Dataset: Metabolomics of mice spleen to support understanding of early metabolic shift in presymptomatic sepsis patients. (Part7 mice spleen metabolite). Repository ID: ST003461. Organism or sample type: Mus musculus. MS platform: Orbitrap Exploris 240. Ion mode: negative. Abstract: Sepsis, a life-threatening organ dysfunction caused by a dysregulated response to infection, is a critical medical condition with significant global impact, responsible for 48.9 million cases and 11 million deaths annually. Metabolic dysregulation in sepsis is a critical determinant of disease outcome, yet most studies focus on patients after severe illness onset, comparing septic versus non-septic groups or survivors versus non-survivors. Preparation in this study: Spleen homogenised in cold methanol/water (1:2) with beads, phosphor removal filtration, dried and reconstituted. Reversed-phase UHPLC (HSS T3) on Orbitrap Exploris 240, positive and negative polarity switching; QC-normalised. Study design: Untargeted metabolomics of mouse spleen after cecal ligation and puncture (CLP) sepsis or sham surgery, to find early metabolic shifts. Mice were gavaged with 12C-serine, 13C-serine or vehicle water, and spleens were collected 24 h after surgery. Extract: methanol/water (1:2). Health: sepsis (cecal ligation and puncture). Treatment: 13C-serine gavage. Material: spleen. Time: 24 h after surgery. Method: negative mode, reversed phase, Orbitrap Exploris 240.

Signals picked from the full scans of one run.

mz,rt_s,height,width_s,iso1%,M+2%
501.080,335,4.0e5,3,37,-
361.105,335,3.5e5,3,-,-
302.136,335,2.4e5,3,-,-
542.061,335,2.2e5,4,19,-
359.194,335,1.8e5,3,-,-
337.008,335,1.8e5,3,-,-
347.037,335,1.6e5,3,-,-
584.121,335,1.4e5,3,51,-
496.055,335,1.2e5,4,-,-
372.984,335,1.0e5,3,-,-
455.932,335,1.0e5,5,-,-
315.100,335,9.0e4,3,-,-
367.960,335,6.8e4,5,-,-
245.097,335,6.8e4,20,-,-
382.006,336,5.3e5,3,13,37
733.429,336,3.5e5,3,-,-
553.293,336,2.5e5,3,68,-
371.977,336,2.1e5,3,-,-
298.966,336,1.7e5,3,-,-
373.974,336,1.1e5,3,-,-
845.438,336,1.1e5,3,-,-
354.999,336,9.1e4,5,-,-
415.232,336,7.8e4,3,-,-
288.937,336,7.2e4,5,-,-
471.294,336,6.6e4,4,-,-
504.168,336,6.6e4,3,-,-
600.373,336,6.4e4,2,-,-
400.170,337,5.3e5,3,-,-
544.293,337,4.0e5,3,22,-
322.154,337,1.9e5,3,-,-
452.192,337,1.8e5,2,-,-
530.208,337,1.5e5,2,-,-
479.211,337,6.2e4,3,-,-
258.146,337,4.1e5,5,12,-
316.151,337,2.9e5,4,19,-
170.871,337,2.0e5,6,-,-
172.868,337,1.4e5,15,-,-
128.878,337,1.3e5,15,-,-
187.861,337,9.1e4,15,-,-
256.955,337,9.0e4,17,-,-
193.877,337,7.6e4,5,-,-
430.145,337,6.3e4,3,-,-
134.988,337,6.3e4,12,-,-
205.840,337,6.0e4,4,-,-
135.902,338,4.9e5,5,-,-
162.839,338,3.8e5,15,-,-
160.842,338,3.3e5,16,-,-
346.047,338,3.3e5,3,-,-
336.018,338,2.4e5,3,-,-
125.873,338,2.0e5,5,-,-
766.349,338,1.6e5,3,-,-
346.209,338,1.5e5,3,-,-
639.177,338,1.1e5,3,-,-
164.836,338,1.1e5,15,-,-
300.204,338,7.6e4,2,-,-
338.015,338,7.6e4,3,-,-
291.021,338,7.1e4,3,-,-
301.049,338,7.0e4,3,-,-
300.041,338,6.9e4,2,-,-
326.997,338,6.9e4,3,-,-
189.858,338,6.2e4,16,-,-
443.214,338,6.0e4,5,-,-
170.833,338,5.9e4,12,-,-
381.162,339,3.9e5,3,-,-
318.167,339,3.1e5,3,-,-
274.141,339,2.7e5,3,-,-
442.032,339,1.8e5,3,-,-
432.003,339,1.6e5,3,-,-
332.183,339,1.6e5,3,-,-
288.157,339,1.6e5,4,-,-
520.299,339,1.3e5,3,-,-
364.173,339,9.4e4,3,-,-
421.974,339,9.2e4,3,-,-
402.150,339,9.2e4,3,-,-
691.333,339,9.1e4,3,-,-
192.993,339,7.1e4,15,-,-
440.185,339,6.9e4,3,-,-
197.890,339,6.2e4,14,-,-
314.136,339,6.7e4,3,-,-
317.126,340,3.3e5,3,19,-
609.337,340,1.8e5,3,-,-
424.058,340,1.7e5,3,-,-
393.128,340,1.7e5,3,-,-
536.294,340,1.1e5,2,-,-
414.028,340,9.2e4,3,-,-
379.175,340,8.4e4,3,-,-
267.073,340,8.3e4,3,-,-
379.060,340,8.1e4,2,-,-
457.192,340,7.7e4,4,-,-
404.000,340,6.2e4,3,-,-
344.182,341,3.3e5,3,20,-
497.262,341,3.2e5,3,-,-
272.162,341,1.7e5,4,-,-
396.127,341,1.4e5,3,-,-
399.272,341,1.3e5,3,-,-
342.992,341,1.2e5,3,-,-
343.995,341,1.1e5,20,-,-
292.130,341,1.0e5,3,-,-
380.230,341,8.8e4,3,-,-
389.183,341,7.8e4,3,-,-
243.116,341,6.9e4,3,-,-
312.042,341,6.3e4,3,-,-
306.008,341,4.9e5,4,-,-
341.984,341,3.0e5,3,-,-
488.158,341,2.8e5,3,-,-
524.135,341,2.4e5,3,-,-
399.225,341,1.9e5,3,-,-
317.045,341,1.8e5,3,-,-
343.981,341,1.8e5,3,34,-
308.005,341,1.6e5,3,-,-
307.016,341,1.5e5,3,-,-
220.129,341,1.4e5,3,-,-
285.107,341,1.2e5,3,-,-
360.178,341,1.2e5,2,-,-
319.045,341,9.9e4,3,-,-
436.134,341,8.9e4,3,-,-
514.214,341,8.2e4,3,-,-
271.039,341,6.7e4,3,-,-
218.117,341,6.3e4,3,-,-
102.949,342,3.4e5,15,-,-
349.152,342,1.6e5,3,-,-
329.183,342,1.2e5,3,-,-
910.938,342,8.6e4,3,73,-
303.120,342,7.1e4,3,-,-
136.910,343,2.8e5,15,-,-
215.869,343,2.1e5,7,-,-
339.838,343,6.1e4,22,-,-
231.135,343,5.4e5,3,12,-
225.897,343,5.1e5,7,4,33
430.181,343,4.1e5,3,16,-
180.900,343,2.2e5,15,-,-
239.903,343,1.8e5,15,-,-
595.183,343,1.2e5,3,30,-
441.176,343,9.1e4,3,-,-
352.164,343,8.9e4,3,-,-
219.845,343,8.7e4,7,-,-
608.269,343,7.9e4,3,-,-
528.268,343,7.8e4,3,-,-
197.902,343,7.7e4,11,-,-
563.245,343,7.3e4,3,-,-
519.192,343,7.1e4,3,-,-
346.162,343,6.9e4,3,-,-
330.052,343,6.7e4,3,-,-
320.023,343,6.0e4,3,-,-
102.949,344,3.5e5,32,-,-
358.123,344,3.5e5,3,-,-
344.183,344,2.9e5,3,-,-
389.053,344,2.7e5,3,16,-
338.184,344,2.1e5,3,-,-
379.024,344,1.8e5,3,-,-
229.874,344,1.5e5,12,-,-
896.998,344,1.2e5,3,81,-
368.995,344,1.2e5,3,-,-
344.055,344,1.1e5,3,-,-
373.209,344,1.0e5,3,-,-
370.992,344,7.4e4,3,-,-
375.171,344,7.3e4,3,-,-
221.842,344,6.1e4,6,-,-
131.035,345,2.4e5,3,-,-
207.931,345,1.9e5,16,-,-
137.899,345,1.6e5,7,-,-
127.870,345,1.3e5,7,-,-
452.177,345,1.2e5,3,-,-
432.160,345,1.1e5,3,-,-
354.144,345,1.1e5,3,-,-
374.160,345,1.1e5,3,-,-
138.907,345,9.4e4,15,-,-
248.887,345,6.9e4,6,-,-
904.516,345,3.9e5,3,101,-
580.285,345,2.7e5,3,28,-
126.881,345,2.3e5,15,-,-
487.119,345,1.7e5,3,-,-
217.866,345,1.5e5,6,-,-
371.266,345,9.4e4,3,-,-
483.221,345,8.9e4,3,-,-
645.822,345,8.3e4,3,80,-
361.117,345,7.3e4,3,-,-
92.920,345,7.0e4,15,-,-
167.928,345,6.7e4,7,-,-
314.172,345,6.3e4,5,-,-
373.123,346,1.5e5,4,-,-
387.102,346,1.4e5,3,-,-
357.214,346,1.4e5,3,-,-
227.104,346,1.0e5,5,-,-
424.058,346,9.5e4,3,-,-
302.172,346,7.9e4,3,-,-
391.112,346,6.2e4,5,-,-
593.311,347,4.3e5,3,68,-
358.198,347,3.6e5,3,17,-
290.115,347,2.0e5,3,-,-
410.204,347,1.7e5,3,-,-
377.044,347,8.0e4,4,-,-
363.167,347,6.5e4,3,-,-
88.040,347,2.7e5,3,-,-
306.992,347,2.6e5,3,-,-
271.015,347,2.5e5,3,-,-
308.000,347,1.8e5,3,-,-
343.976,347,1.5e5,3,-,-
403.068,347,1.4e5,3,-,-
281.099,347,1.3e5,3,-,-
